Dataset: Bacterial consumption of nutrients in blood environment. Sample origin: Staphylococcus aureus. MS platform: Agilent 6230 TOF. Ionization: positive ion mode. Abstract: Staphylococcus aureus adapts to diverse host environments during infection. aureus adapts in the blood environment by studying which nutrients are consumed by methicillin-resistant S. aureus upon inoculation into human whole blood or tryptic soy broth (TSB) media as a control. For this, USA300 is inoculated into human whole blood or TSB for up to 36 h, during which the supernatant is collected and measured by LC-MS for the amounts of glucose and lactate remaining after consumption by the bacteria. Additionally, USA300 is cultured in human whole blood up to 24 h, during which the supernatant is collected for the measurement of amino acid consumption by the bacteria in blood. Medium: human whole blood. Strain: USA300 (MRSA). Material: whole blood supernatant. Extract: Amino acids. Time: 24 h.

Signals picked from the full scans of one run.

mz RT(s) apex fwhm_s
144.115 853 1.1e4 8
247.192 853 1.1e4 28
115.081 853 1.0e4 29
281.146 853 8.8e3 10
193.154 853 6.5e3 11
313.158 853 6.4e3 83
222.110 854 1.0e4 13
172.088 854 8.4e3 54
315.032 854 7.3e3 28
305.129 855 7.8e3 6
399.249 856 7.3e3 10
279.212 856 7.2e3 67
285.101 857 1.0e4 55
175.026 858 1.2e4 15
170.081 858 8.5e3 16
228.198 858 7.7e3 80
92.531 858 7.1e3 98
270.110 859 1.2e4 24
380.340 859 6.3e3 34
235.124 860 1.5e4 17
248.096 860 1.1e4 12
225.209 860 1.0e4 21
280.177 860 7.5e3 8
189.060 861 9.1e3 95
249.184 861 8.0e3 14
127.048 862 2.6e4 8
170.077 862 8.7e3 12
127.032 863 2.5e4 26
277.147 863 8.5e3 9
191.063 863 7.6e3 33
175.028 864 1.2e4 13
271.105 865 1.5e4 12
309.141 865 1.0e4 31
290.232 865 7.8e3 17
223.095 866 1.5e4 38
280.174 866 7.8e3 14
199.126 866 7.2e3 16
188.055 866 7.2e3 13
213.146 867 9.1e3 107
305.126 867 8.2e3 30
